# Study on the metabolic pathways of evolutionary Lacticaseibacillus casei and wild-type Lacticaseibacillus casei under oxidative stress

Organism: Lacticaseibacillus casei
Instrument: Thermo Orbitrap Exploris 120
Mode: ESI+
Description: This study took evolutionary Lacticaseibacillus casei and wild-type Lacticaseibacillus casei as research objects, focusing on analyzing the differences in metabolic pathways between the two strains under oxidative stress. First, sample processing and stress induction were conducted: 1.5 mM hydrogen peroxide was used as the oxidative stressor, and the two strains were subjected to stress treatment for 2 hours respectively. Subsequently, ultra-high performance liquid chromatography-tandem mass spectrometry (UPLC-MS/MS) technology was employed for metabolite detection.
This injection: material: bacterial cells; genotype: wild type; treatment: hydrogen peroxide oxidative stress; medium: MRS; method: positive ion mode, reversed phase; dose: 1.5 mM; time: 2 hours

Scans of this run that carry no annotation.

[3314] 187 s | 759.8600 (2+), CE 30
"Peak m/z","intensity"
"156.0766","305"
"171.0766","384"
"213.0985","285"
"254.1134","258"
"272.1239","373"
"325.1504","178"
"462.2018","230"
"485.2719","500"
"495.2576","180"
"513.2661","307"
"561.7808","217"
"584.7748","179"
"593.7795","756"
"594.2793","366"
"610.2932","335"
"674.2932","999"
"675.2955","212"
"844.4046","287"

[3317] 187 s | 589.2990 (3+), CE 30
"Peak m/z","intensity"
"171.0767","109"
"177.1022","905"
"318.1296","157"
"382.7058","153"
"433.1735","104"
"497.2849","155"
"554.3047","179"
"667.3527","798"
"668.3572","262"
"724.3721","166"
"724.8736","164"
"764.4040","131"
"780.8985","954"
"781.3963","999"
"781.8959","462"
"797.3890","288"
"798.3828","167"
"821.4316","179"

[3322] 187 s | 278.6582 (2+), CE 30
"Peak m/z","intensity"
"70.0652","875"
"72.0808","660"
"74.0600","60"
"84.0444","163"
"86.0964","226"
"101.0710","57"
"115.0867","64"
"116.0705","67"
"127.0865","143"
"129.1022","999"
"130.0498","165"
"147.0764","167"
"155.0815","177"
"157.0968","226"
"215.1391","343"
"227.1021","67"
"244.1291","407"
"301.1510","135"

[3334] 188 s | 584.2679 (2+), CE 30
"Peak m/z","intensity"
"127.0865","23"
"129.0657","23"
"143.0816","49"
"143.1180","32"
"155.0815","40"
"171.0765","222"
"171.1125","21"
"242.1138","112"
"244.1291","132"
"268.1301","21"
"301.1111","67"
"339.1660","51"
"384.2254","26"
"414.1575","999"
"415.1710","41"

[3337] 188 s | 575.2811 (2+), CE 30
"Peak m/z","intensity"
"143.1179","496"
"155.0816","188"
"171.0763","552"
"226.1187","431"
"268.1304","180"
"284.1241","417"
"285.1568","335"
"301.1506","560"
"339.1662","312"
"396.1879","452"
"438.1956","177"
"471.2195","879"
"472.2198","170"
"481.2372","306"
"509.2353","999"
"510.2391","182"
"651.3220","179"
"679.3071","545"

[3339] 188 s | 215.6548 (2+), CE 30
"Peak m/z","intensity"
"69.0700","24"
"70.0652","139"
"72.0808","105"
"84.0808","138"
"86.0964","999"
"87.0995","39"
"129.1023","283"
"130.0862","194"
"143.1178","558"
"144.1214","36"
"147.1127","429"
"169.0966","24"
"169.1332","24"
"171.1125","27"
"186.1238","39"
"187.1432","33"
"260.1970","161"

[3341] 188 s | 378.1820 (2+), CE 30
"Peak m/z","intensity"
"84.0444","137"
"86.0600","339"
"86.0964","547"
"102.0549","201"
"127.0867","108"
"130.0499","185"
"143.1179","999"
"148.0605","227"
"155.0812","105"
"171.0764","404"
"171.1127","146"
"177.0940","90"
"205.0819","155"
"268.1294","170"
"318.1294","259"
"381.1764","94"
"415.1823","415"
"438.1943","160"

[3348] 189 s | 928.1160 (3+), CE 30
"Peak m/z","intensity"
"242.1137","390"
"327.2029","180"
"370.1711","255"
"455.2629","145"
"709.3688","295"
"709.8697","194"
"795.3934","612"
"795.8942","477"
"796.3948","164"
"1086.0232","876"
"1086.5145","999"
"1087.0054","464"
"1087.5013","171"
"1150.0431","492"
"1150.5471","580"
"1151.0420","294"
"1206.5927","138"
"1207.0907","163"

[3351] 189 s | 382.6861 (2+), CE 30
"Peak m/z","intensity"
"84.0807","166"
"102.0550","119"
"129.1022","157"
"147.1129","171"
"167.0815","455"
"178.0498","108"
"185.0921","81"
"195.0764","286"
"196.0604","261"
"213.0869","85"
"217.1336","238"
"226.1550","156"
"244.1655","999"
"245.1286","82"
"245.1687","91"
"259.0747","179"
"391.2342","109"
"488.2871","170"

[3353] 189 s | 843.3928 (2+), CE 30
"Peak m/z","intensity"
"155.0816","134"
"169.0972","135"
"244.1292","539"
"268.1291","290"
"339.1645","128"
"414.1985","501"
"511.2515","999"
"512.2537","159"
"568.2723","132"
"624.2642","142"
"681.3190","193"
"752.3223","144"
"778.3729","469"
"779.3795","128"
"835.3953","271"
"851.3882","120"
"908.4092","134"
"1175.5336","192"

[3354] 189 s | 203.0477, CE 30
"Peak m/z","intensity"
"156.0389","198"
"157.0423","999"
"203.0477","66"

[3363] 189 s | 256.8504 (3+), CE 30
"Peak m/z","intensity"
"81.0699","220"
"84.0809","86"
"85.0647","142"
"86.0964","297"
"102.0913","888"
"123.1168","733"
"129.1017","111"
"143.0941","331"
"164.6099","111"
"193.1384","999"
"193.6400","240"
"202.1073","600"
"223.4873","115"
"234.1778","137"
"245.1490","103"
"284.1847","83"
"302.1963","601"
"345.2381","316"

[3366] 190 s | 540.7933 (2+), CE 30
"Peak m/z","intensity"
"129.0661","89"
"129.1022","554"
"157.0971","305"
"171.0764","142"
"183.1128","129"
"257.1245","110"
"285.1554","104"
"328.1981","143"
"363.2005","239"
"425.2141","171"
"442.2409","270"
"725.3943","999"
"726.3958","277"
"796.4302","92"
"853.4537","273"
"854.4572","116"
"924.4890","299"
"925.4956","112"

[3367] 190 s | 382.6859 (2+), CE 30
"Peak m/z","intensity"
"84.0445","121"
"84.0807","199"
"102.0550","131"
"129.1022","197"
"147.1129","197"
"167.0814","516"
"168.0849","109"
"178.0500","112"
"195.0762","329"
"196.0603","257"
"196.0805","103"
"217.1335","272"
"218.1369","95"
"226.1547","140"
"244.1654","999"
"245.1693","376"
"259.0747","169"
"489.2900","163"

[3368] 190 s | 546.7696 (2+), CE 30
"Peak m/z","intensity"
"143.1179","294"
"147.0764","210"
"155.0816","144"
"171.0765","330"
"227.1022","103"
"244.1292","999"
"268.1295","144"
"301.1506","167"
"339.1664","188"
"396.1866","103"
"414.1985","934"
"415.2018","132"
"481.2370","158"
"509.2347","502"
"510.2403","103"
"651.3256","122"
"679.3078","246"
"752.3575","101"

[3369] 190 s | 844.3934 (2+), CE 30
"Peak m/z","intensity"
"155.0816","171"
"169.0972","191"
"171.0764","155"
"244.1292","624"
"268.1291","361"
"339.1654","149"
"414.1985","534"
"415.2014","213"
"511.2515","999"
"512.2540","523"
"624.2636","159"
"681.3187","170"
"778.3732","348"
"779.3757","346"
"835.3928","221"
"836.3966","225"
"909.4136","141"
"1176.5360","217"

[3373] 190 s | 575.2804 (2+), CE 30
"Peak m/z","intensity"
"143.1181","645"
"171.0764","733"
"226.1184","509"
"284.1239","476"
"285.1564","436"
"301.1507","658"
"314.1699","481"
"339.1652","336"
"396.1867","431"
"397.1893","262"
"471.2198","952"
"472.2210","682"
"481.2375","319"
"482.2412","229"
"509.2348","999"
"510.2373","675"
"679.3069","448"
"680.3097","526"

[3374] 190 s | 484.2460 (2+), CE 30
"Peak m/z","intensity"
"101.0710","74"
"155.0809","66"
"171.0765","237"
"187.1077","999"
"188.1024","121"
"242.1137","301"
"244.1292","157"
"259.1398","62"
"299.1340","91"
"327.2039","135"
"342.1762","77"
"355.1992","80"
"357.1769","715"
"358.1805","91"
"370.1709","167"
"384.2280","51"
"455.2614","92"
"653.3241","82"

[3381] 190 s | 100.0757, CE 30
"Peak m/z","intensity"
"100.0399","8"
"100.0757","999"

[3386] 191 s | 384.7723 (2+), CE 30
"Peak m/z","intensity"
"81.0698","40"
"84.0808","33"
"86.0964","49"
"102.0913","999"
"103.0949","48"
"110.0712","36"
"123.1168","163"
"128.1070","44"
"187.1075","41"
"199.1437","31"
"202.1072","99"
"234.1772","56"
"284.1855","70"
"314.6508","49"
"384.7720","175"
"402.2121","29"
"585.3745","369"
"586.3777","137"

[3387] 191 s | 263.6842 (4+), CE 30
"Peak m/z","intensity"
"114.5653","140"
"123.1168","999"
"143.0942","584"
"143.1171","232"
"143.5957","109"
"145.0497","190"
"162.0755","122"
"171.0774","107"
"184.1330","163"
"187.1078","241"
"193.1384","997"
"193.6401","225"
"202.1074","803"
"223.4871","131"
"245.1489","201"
"284.1867","138"
"302.1959","482"
"345.2391","249"

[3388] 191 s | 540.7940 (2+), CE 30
"Peak m/z","intensity"
"129.0660","125"
"129.1022","639"
"155.0813","129"
"157.0971","347"
"171.0763","229"
"183.1128","127"
"257.1245","150"
"288.1554","148"
"328.1983","176"
"363.2008","234"
"425.2141","205"
"442.2413","291"
"725.3940","999"
"726.3977","424"
"853.4512","268"
"854.4541","134"
"924.4905","266"
"925.4932","149"

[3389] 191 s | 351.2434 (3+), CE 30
"Peak m/z","intensity"
"120.0808","185"
"123.1169","484"
"143.0941","154"
"184.1339","119"
"184.1693","191"
"193.1385","999"
"193.6402","189"
"202.1074","491"
"284.1859","156"
"284.6834","219"
"285.1844","123"
"302.1966","301"
"317.8801","164"
"334.7276","305"
"345.2379","141"
"384.7354","117"
"485.2854","115"
"585.3740","262"

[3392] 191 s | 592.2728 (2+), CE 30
"Peak m/z","intensity"
"143.0818","109"
"143.1180","78"
"171.0764","269"
"177.1025","66"
"187.0713","95"
"188.1030","96"
"214.1183","53"
"218.1135","78"
"242.1135","686"
"275.1344","46"
"285.1558","154"
"299.1356","53"
"313.1506","505"
"370.1711","73"
"388.1827","999"
"418.2091","136"
"446.2039","66"
"489.2451","94"

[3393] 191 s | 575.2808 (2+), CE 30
"Peak m/z","intensity"
"143.1178","637"
"171.0765","747"
"217.1177","485"
"226.1186","407"
"284.1237","427"
"285.1590","331"
"301.1513","439"
"302.1310","433"
"314.1719","858"
"314.6516","285"
"363.1782","307"
"396.1881","391"
"471.2195","675"
"472.2117","835"
"509.2359","999"
"510.2377","604"
"679.3080","520"
"680.3094","479"

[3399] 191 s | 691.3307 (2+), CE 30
"Peak m/z","intensity"
"145.0970","256"
"171.0764","539"
"185.0924","250"
"189.0870","493"
"254.1140","294"
"272.1241","408"
"286.1398","637"
"318.1099","326"
"462.2004","353"
"485.2737","426"
"493.2486","288"
"495.2547","323"
"513.2669","350"
"525.2507","556"
"537.2339","999"
"553.2614","477"
"554.2656","294"
"1049.4977","257"

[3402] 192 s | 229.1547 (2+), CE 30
"Peak m/z","intensity"
"70.0651","284"
"72.0807","51"
"84.0807","97"
"86.0964","668"
"116.0705","999"
"118.0862","23"
"120.0808","194"
"129.1022","83"
"136.0756","26"
"183.1133","30"
"229.1547","204"
"345.2261","23"

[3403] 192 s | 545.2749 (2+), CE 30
"Peak m/z","intensity"
"120.0808","701"
"143.0815","526"
"171.0764","968"
"177.1022","999"
"242.1135","339"
"244.1654","290"
"260.1240","439"
"301.1870","384"
"372.2252","385"
"442.7275","989"
"443.2287","521"
"528.3151","462"
"643.3412","666"
"644.3445","227"
"714.3782","464"
"771.3994","936"
"772.4014","398"
"884.4451","366"

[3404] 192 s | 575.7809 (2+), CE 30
"Peak m/z","intensity"
"143.1176","484"
"171.0765","609"
"226.1189","391"
"268.1294","199"
"284.1232","314"
"285.1561","298"
"301.1507","388"
"302.1338","323"
"314.1705","539"
"314.6512","249"
"339.1653","258"
"363.1774","215"
"396.1865","323"
"471.2206","590"
"472.2053","544"
"481.2382","285"
"509.2351","999"
"679.3055","557"

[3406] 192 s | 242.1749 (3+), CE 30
"Peak m/z","intensity"
"81.0699","315"
"86.0963","142"
"102.0913","924"
"123.1168","999"
"129.1022","170"
"140.1434","293"
"164.6097","111"
"171.1253","668"
"171.6271","108"
"193.1384","473"
"197.1284","297"
"202.1073","428"
"225.1233","356"
"258.1700","596"
"301.2120","119"
"302.1957","403"
"324.2171","99"
"345.2387","186"

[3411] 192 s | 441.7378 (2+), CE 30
"Peak m/z","intensity"
"101.0709","434"
"127.0866","336"
"155.0815","412"
"171.0764","161"
"171.1126","89"
"187.1077","999"
"188.1038","82"
"188.1393","68"
"242.1135","466"
"244.1292","439"
"245.1307","66"
"299.1352","80"
"299.1705","71"
"313.1876","261"
"341.1819","200"
"370.2093","89"
"398.2030","117"
"540.2753","83"

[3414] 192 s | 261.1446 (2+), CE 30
"Peak m/z","intensity"
"70.0651","49"
"72.0808","35"
"84.0444","140"
"84.0808","56"
"86.0964","999"
"120.0808","103"
"129.1023","137"
"130.0499","153"
"132.1019","812"
"197.1278","31"
"198.1120","167"
"203.0813","34"
"226.1187","46"
"228.1426","29"
"243.1331","33"
"244.1177","211"
"245.0921","118"
"261.1457","151"

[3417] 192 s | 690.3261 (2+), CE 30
"Peak m/z","intensity"
"155.0817","234"
"171.0768","176"
"187.0712","115"
"189.0871","672"
"228.0983","133"
"268.1288","178"
"286.1397","999"
"288.1191","147"
"414.1595","115"
"456.2085","225"
"493.2415","153"
"550.2610","288"
"553.2617","871"
"554.2640","175"
"610.2847","327"
"778.3673","150"
"835.3943","458"
"836.4075","128"

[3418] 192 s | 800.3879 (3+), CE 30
"Peak m/z","intensity"
"183.1492","244"
"199.1077","91"
"217.1183","999"
"226.1188","112"
"256.1290","418"
"274.1397","252"
"341.2185","160"
"408.2265","97"
"442.2289","115"
"467.2240","97"
"493.2411","99"
"513.2668","97"
"564.2781","146"
"621.2995","124"
"800.3795","122"
"989.5062","153"
"1137.5157","97"
"1194.5432","124"

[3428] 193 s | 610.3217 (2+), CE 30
"Peak m/z","intensity"
"127.0866","843"
"143.1177","231"
"155.0814","754"
"171.0764","372"
"183.1492","480"
"268.1293","326"
"286.1759","492"
"353.2185","416"
"440.2394","270"
"456.2459","557"
"525.2713","256"
"535.2866","342"
"553.2983","329"
"610.3201","771"
"612.3101","497"
"669.3318","999"
"670.3347","239"
"1049.5396","228"

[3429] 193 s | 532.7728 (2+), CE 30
"Peak m/z","intensity"
"127.0866","458"
"129.1023","703"
"155.0815","823"
"169.0971","299"
"171.0765","387"
"187.1074","279"
"226.1184","398"
"244.1292","999"
"301.1513","435"
"481.2393","197"
"509.2349","592"
"580.3069","198"
"608.3054","259"
"647.3165","281"
"665.3262","987"
"666.3290","260"
"794.4449","201"
"952.4825","227"

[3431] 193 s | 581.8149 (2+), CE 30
"Peak m/z","intensity"
"143.0815","99"
"143.1179","264"
"171.0764","285"
"183.1492","349"
"268.1287","102"
"353.2184","213"
"411.7269","308"
"412.2285","99"
"496.7616","261"
"497.2618","106"
"555.2883","400"
"612.3099","999"
"613.3129","204"
"725.3943","208"
"822.4460","212"
"879.4680","226"
"992.5151","282"
"993.5195","103"

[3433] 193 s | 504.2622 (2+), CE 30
"Peak m/z","intensity"
"127.0866","296"
"129.1022","418"
"155.0815","429"
"157.0971","87"
"171.0761","223"
"187.1076","999"
"244.1290","534"
"268.1287","83"
"339.1656","143"
"438.2328","108"
"481.2402","123"
"495.2579","77"
"509.2350","340"
"580.3079","122"
"608.3049","164"
"647.3125","110"
"665.3250","197"
"681.3578","77"

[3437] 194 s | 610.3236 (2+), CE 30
"Peak m/z","intensity"
"127.0865","392"
"143.1178","236"
"155.0814","330"
"171.0763","332"
"183.1491","355"
"235.0746","216"
"268.1293","223"
"286.1761","172"
"353.2184","309"
"440.2384","241"
"456.2458","181"
"525.2728","267"
"610.3217","357"
"612.3102","519"
"669.3310","999"
"670.3335","248"
"936.4901","183"
"1049.5349","201"

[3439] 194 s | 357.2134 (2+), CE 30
"Peak m/z","intensity"
"84.0443","40"
"84.0808","32"
"86.0964","147"
"102.0548","26"
"118.0863","32"
"127.0866","41"
"129.0659","49"
"129.1022","90"
"143.1181","29"
"148.0603","28"
"155.0814","115"
"183.1491","106"
"187.1076","209"
"226.1184","130"
"229.1545","999"
"244.1290","37"
"286.1760","122"
"311.2084","28"

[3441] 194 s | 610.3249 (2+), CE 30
"Peak m/z","intensity"
"127.0867","312"
"143.1179","225"
"155.0816","274"
"171.0766","348"
"183.1492","367"
"235.0748","384"
"268.1294","167"
"353.2186","304"
"440.2387","243"
"525.2729","259"
"610.3227","275"
"612.3105","565"
"669.3319","999"
"670.3348","244"
"782.4147","165"
"879.4689","158"
"936.4875","165"
"1049.5371","201"

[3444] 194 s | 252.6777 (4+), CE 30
"Peak m/z","intensity"
"120.0807","115"
"123.1168","999"
"140.1434","206"
"142.5963","109"
"143.0941","155"
"145.0496","121"
"164.6095","100"
"171.1253","709"
"171.6270","134"
"193.1384","651"
"193.6403","155"
"202.1073","697"
"212.1649","89"
"258.1699","404"
"301.2119","108"
"302.1950","241"
"324.2163","79"
"345.2388","161"

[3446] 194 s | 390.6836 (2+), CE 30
"Peak m/z","intensity"
"84.0445","99"
"84.0808","129"
"86.0964","109"
"102.0550","129"
"129.1023","178"
"136.0426","133"
"147.1129","197"
"167.0816","596"
"185.0921","300"
"217.1336","284"
"226.1549","155"
"244.1656","999"
"244.6469","125"
"247.0749","200"
"275.0697","145"
"307.1654","106"
"355.1854","90"
"488.2870","149"

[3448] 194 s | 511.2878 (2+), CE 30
"Peak m/z","intensity"
"127.0866","286"
"141.1022","213"
"155.0814","846"
"169.0971","242"
"183.1491","428"
"211.1439","350"
"226.1184","543"
"240.1705","461"
"268.1655","686"
"286.1760","999"
"311.2079","308"
"323.1706","189"
"343.1976","796"
"408.2606","567"
"414.2345","192"
"424.2188","238"
"436.2555","377"
"511.2877","957"

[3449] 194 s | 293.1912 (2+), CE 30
"Peak m/z","intensity"
"62.0600","105"
"70.0651","113"
"81.0700","89"
"84.0807","72"
"86.0964","181"
"102.0913","663"
"123.1168","473"
"129.1018","69"
"145.0495","114"
"193.1384","999"
"193.6401","170"
"202.1073","746"
"203.1108","62"
"293.1908","176"
"302.1960","299"
"324.2171","76"
"345.2375","78"
"402.2121","174"

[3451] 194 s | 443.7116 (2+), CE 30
"Peak m/z","intensity"
"102.0549","505"
"120.0655","837"
"126.0550","430"
"171.0764","944"
"189.0870","330"
"195.1126","247"
"199.0719","433"
"199.1074","225"
"216.0979","360"
"217.0816","527"
"227.1024","704"
"244.1297","263"
"296.1238","233"
"324.1556","999"
"327.1619","347"
"340.1871","249"
"409.2461","273"
"437.2409","338"

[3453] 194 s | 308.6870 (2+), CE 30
"Peak m/z","intensity"
"70.0651","77"
"86.0601","93"
"86.0964","821"
"120.0806","72"
"128.0705","259"
"129.1020","70"
"143.0819","50"
"143.1179","999"
"144.1224","54"
"145.0971","187"
"163.1079","123"
"171.0764","538"
"171.1127","99"
"223.6337","50"
"256.1646","67"
"258.1819","47"
"284.1605","176"
"446.2603","151"

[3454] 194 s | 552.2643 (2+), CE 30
"Peak m/z","intensity"
"120.0807","106"
"129.1022","229"
"132.1018","91"
"143.1179","999"
"144.1210","57"
"171.0769","67"
"171.1127","155"
"173.0554","53"
"186.1240","143"
"187.0716","54"
"189.0870","378"
"230.0779","58"
"575.3041","80"
"655.2678","66"
"673.2811","87"
"802.3162","63"
"887.4739","63"
"933.4102","99"

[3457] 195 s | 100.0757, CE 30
"Peak m/z","intensity"
"100.0391","6"
"100.0756","999"

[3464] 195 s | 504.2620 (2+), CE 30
"Peak m/z","intensity"
"127.0865","263"
"129.1023","421"
"155.0816","427"
"156.0851","82"
"171.0765","173"
"187.1077","999"
"188.1113","197"
"244.1293","456"
"245.1325","161"
"438.2465","85"
"509.2353","218"
"510.2368","203"
"581.3081","101"
"608.3076","77"
"609.3042","99"
"648.3124","80"
"665.3225","88"
"666.3287","157"

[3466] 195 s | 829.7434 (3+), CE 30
"Peak m/z","intensity"
"299.1713","193"
"496.7617","260"
"497.2631","156"
"555.2885","195"
"612.3102","434"
"879.4665","155"
"931.4768","150"
"992.5161","999"
"993.5187","500"
"1162.6216","499"
"1163.6232","298"
"1167.0713","181"
"1167.5750","283"
"1168.0754","161"
"1277.6489","234"
"1278.6492","170"
"1447.7559","167"
"1562.7854","163"

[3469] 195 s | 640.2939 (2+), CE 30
"Peak m/z","intensity"
"143.0816","78"
"155.0815","110"
"171.0764","454"
"226.1182","81"
"268.1293","210"
"311.1714","70"
"318.1297","438"
"339.1642","138"
"396.1868","186"
"415.1823","999"
"416.1857","142"
"472.2014","98"
"481.2778","257"
"509.2718","230"
"585.2513","645"
"586.2549","107"
"679.3420","149"
"695.3361","105"

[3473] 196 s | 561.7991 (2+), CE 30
"Peak m/z","intensity"
"127.0865","66"
"143.1179","266"
"155.0816","102"
"187.1078","171"
"203.1024","98"
"204.1059","44"
"217.1183","999"
"218.1215","613"
"219.1228","52"
"231.0975","421"
"232.1008","263"
"244.1286","94"
"331.2053","60"
"851.4763","109"
"852.4777","38"
"936.4890","69"
"952.4853","197"
"953.4888","65"

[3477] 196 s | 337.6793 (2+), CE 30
"Peak m/z","intensity"
"72.0808","595"
"84.0444","68"
"86.0964","57"
"115.0865","38"
"120.0807","85"
"130.0499","118"
"136.0755","36"
"143.1179","929"
"144.1216","42"
"147.0764","272"
"165.5942","80"
"166.0852","66"
"171.1128","146"
"227.1025","115"
"233.1285","204"
"244.1291","999"
"245.1322","93"
"261.1235","145"

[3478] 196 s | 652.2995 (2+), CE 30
"Peak m/z","intensity"
"143.0815","391"
"147.0763","637"
"155.0809","119"
"171.0764","785"
"198.0871","155"
"214.1189","187"
"242.1135","999"
"285.1557","284"
"313.1505","430"
"339.1670","174"
"388.1825","784"
"389.1837","126"
"396.1850","132"
"644.3022","176"
"769.3466","147"
"898.4058","239"
"916.4188","326"
"1086.4866","154"

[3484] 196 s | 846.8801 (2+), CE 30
"Peak m/z","intensity"
"155.0816","254"
"268.1298","205"
"300.1186","212"
"325.1505","134"
"397.1718","305"
"454.1932","173"
"462.1832","361"
"505.2424","148"
"559.2354","999"
"560.2391","150"
"569.2404","189"
"616.2574","238"
"1006.4651","165"
"1013.5032","163"
"1070.5271","229"
"1077.5015","239"
"1134.5275","496"
"1135.5302","219"

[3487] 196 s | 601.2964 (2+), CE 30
"Peak m/z","intensity"
"141.0658","242"
"143.0814","197"
"159.0764","312"
"171.0764","367"
"187.0715","141"
"244.1654","192"
"285.1194","547"
"370.2082","180"
"414.2347","999"
"499.7508","174"
"508.2643","269"
"508.7635","129"
"618.3241","685"
"619.3279","133"
"731.4099","226"
"845.4529","177"
"902.4720","260"
"1015.5212","218"

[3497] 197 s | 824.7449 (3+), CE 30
"Peak m/z","intensity"
"283.1760","186"
"411.7267","148"
"496.7618","270"
"555.2889","201"
"612.3104","441"
"822.4467","155"
"879.4666","154"
"992.5164","999"
"993.5187","550"
"994.5238","141"
"1159.0786","198"
"1159.5736","313"
"1160.0748","162"
"1162.6205","488"
"1163.6227","294"
"1277.6488","217"
"1278.6543","169"
"1447.7595","143"

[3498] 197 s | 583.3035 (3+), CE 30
"Peak m/z","intensity"
"155.0813","199"
"171.0766","268"
"183.1492","313"
"278.1478","139"
"353.2182","193"
"411.7251","168"
"442.2402","197"
"496.7629","136"
"555.2877","463"
"556.2917","145"
"612.3098","999"
"613.3120","354"
"725.3956","197"
"756.3815","126"
"822.4495","188"
"879.4702","182"
"926.4584","168"
"992.5135","182"

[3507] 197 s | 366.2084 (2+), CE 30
"Peak m/z","intensity"
"86.0600","69"
"86.0963","999"
"87.0996","37"
"120.0807","193"
"129.1023","34"
"143.1177","40"
"147.1125","22"
"171.0765","44"
"171.1124","36"
"226.1548","52"
"244.1653","172"
"286.1379","23"
"301.1862","70"
"414.2344","504"
"415.2380","90"
"561.3030","38"
"618.3241","262"
"619.3279","77"

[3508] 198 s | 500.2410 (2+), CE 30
"Peak m/z","intensity"
"127.0865","379"
"129.1026","111"
"145.0607","147"
"147.0765","79"
"155.0814","594"
"169.1335","130"
"187.1076","999"
"215.1392","85"
"217.1188","66"
"226.1179","91"
"226.1550","80"
"242.0774","124"
"244.1290","619"
"254.1494","114"
"260.0878","64"
"311.1703","85"
"440.2518","64"
"497.2732","136"

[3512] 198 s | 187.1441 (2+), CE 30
"Peak m/z","intensity"
"69.0699","65"
"84.0808","482"
"85.0840","22"
"86.0964","999"
"87.0997","40"
"101.0708","31"
"101.1073","49"
"129.1022","279"
"132.1018","36"
"142.1222","24"
"144.0808","47"
"146.0600","246"
"147.1127","103"
"163.9402","37"
"187.1441","38"
"243.1698","113"
"260.1969","211"
"261.1996","28"

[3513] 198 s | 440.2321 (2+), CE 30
"Peak m/z","intensity"
"127.0865","605"
"155.0814","999"
"173.0919","266"
"183.1490","503"
"187.1075","799"
"240.1708","175"
"244.1291","120"
"256.1291","251"
"268.1295","165"
"268.1658","171"
"297.1926","86"
"325.1481","83"
"325.1880","180"
"341.2194","129"
"357.1772","225"
"454.2294","193"
"511.2474","121"
"535.2859","119"

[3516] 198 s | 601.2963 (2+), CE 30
"Peak m/z","intensity"
"141.0657","197"
"143.0814","302"
"159.0764","360"
"171.0764","417"
"187.0717","164"
"244.1651","206"
"285.1194","357"
"286.1038","237"
"414.2348","999"
"415.2379","182"
"508.2661","142"
"508.7587","317"
"618.3246","719"
"619.3270","213"
"731.4080","230"
"846.4457","174"
"902.4677","143"
"903.4613","263"

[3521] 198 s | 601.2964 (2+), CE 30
"Peak m/z","intensity"
"141.0658","226"
"143.0815","298"
"159.0765","318"
"171.0763","439"
"187.0715","150"
"244.1652","196"
"285.1198","280"
"286.1024","291"
"371.1932","133"
"414.2348","999"
"508.7576","357"
"509.2581","161"
"618.3243","636"
"619.3278","175"
"731.4070","268"
"846.4386","209"
"903.4587","360"
"1016.5121","154"

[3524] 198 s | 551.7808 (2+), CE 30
"Peak m/z","intensity"
"120.0808","689"
"129.1022","149"
"143.0815","488"
"171.0763","730"
"177.1022","844"
"242.1138","279"
"244.1647","212"
"301.1867","380"
"357.1376","172"
"372.2242","305"
"449.7348","999"
"450.2357","432"
"542.3322","383"
"657.3561","537"
"728.3925","513"
"785.4136","919"
"786.4163","298"
"898.4609","377"

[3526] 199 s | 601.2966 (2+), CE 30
"Peak m/z","intensity"
"141.0659","209"
"143.0816","297"
"159.0764","327"
"171.0764","388"
"187.0714","184"
"244.1654","180"
"285.1199","175"
"286.1028","329"
"371.1916","151"
"414.2346","999"
"415.2383","168"
"508.7565","389"
"509.2570","161"
"618.3245","650"
"619.3286","190"
"731.4094","283"
"846.4351","265"
"903.4581","394"

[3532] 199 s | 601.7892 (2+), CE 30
"Peak m/z","intensity"
"141.0659","192"
"143.0815","323"
"159.0764","306"
"171.0764","380"
"187.0716","155"
"244.1651","168"
"286.1031","359"
"371.1924","184"
"414.2347","999"
"508.7563","482"
"509.2581","163"
"618.3243","600"
"619.3291","160"
"731.4089","308"
"846.4363","298"
"903.4570","398"
"904.4592","169"
"1016.5046","170"

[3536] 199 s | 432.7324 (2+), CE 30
"Peak m/z","intensity"
"101.0710","313"
"127.0866","387"
"155.0814","576"
"169.1337","367"
"197.1281","113"
"226.1187","238"
"226.1548","203"
"254.1491","190"
"272.1594","138"
"283.1378","114"
"329.1812","117"
"340.1610","172"
"548.2846","104"
"565.3135","107"
"575.2915","110"
"576.2782","455"
"593.3040","999"
"594.3044","215"

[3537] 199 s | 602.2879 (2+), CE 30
"Peak m/z","intensity"
"141.0658","233"
"143.0814","310"
"159.0764","352"
"171.0764","427"
"244.1651","190"
"286.1037","489"
"371.1930","222"
"414.2347","999"
"415.2377","195"
"508.7567","474"
"509.2574","284"
"618.3245","631"
"619.3272","276"
"731.4094","292"
"846.4357","317"
"903.4572","436"
"904.4622","224"
"1016.5042","171"

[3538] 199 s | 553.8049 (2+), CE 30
"Peak m/z","intensity"
"127.0868","628"
"143.1178","999"
"155.0814","900"
"169.1336","329"
"171.0762","163"
"187.1076","688"
"197.1281","172"
"226.1187","174"
"244.1294","499"
"254.1497","227"
"272.1607","232"
"396.1878","227"
"706.3469","266"
"834.4138","195"
"835.4834","458"
"920.4890","262"
"936.4908","657"
"937.4966","333"

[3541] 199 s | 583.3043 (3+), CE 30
"Peak m/z","intensity"
"155.0819","139"
"171.0766","209"
"183.1495","278"
"278.1485","122"
"353.2190","178"
"411.7248","169"
"442.2407","186"
"496.7630","155"
"555.2870","469"
"612.3102","999"
"613.3127","241"
"725.3929","239"
"756.3836","180"
"822.4475","183"
"879.4663","207"
"926.4547","149"
"992.5125","239"
"993.5131","118"

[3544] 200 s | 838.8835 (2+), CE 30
"Peak m/z","intensity"
"155.0814","382"
"171.0763","160"
"268.1284","176"
"300.1189","215"
"397.1714","301"
"454.1905","142"
"462.1834","336"
"543.2443","145"
"559.2354","999"
"560.2360","164"
"569.2390","220"
"616.2552","192"
"877.3900","140"
"997.5168","138"
"1054.5281","225"
"1061.5063","273"
"1118.5306","480"
"1119.5321","193"

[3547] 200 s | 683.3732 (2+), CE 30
"Peak m/z","intensity"
"169.1335","92"
"171.0764","112"
"197.1284","95"
"244.1292","31"
"254.1496","43"
"268.1292","52"
"339.2026","275"
"343.1974","251"
"367.1973","322"
"396.2246","39"
"400.2193","50"
"424.2187","140"
"440.2505","38"
"495.2562","31"
"497.2722","47"
"513.2665","999"
"514.2698","34"
"925.4940","40"
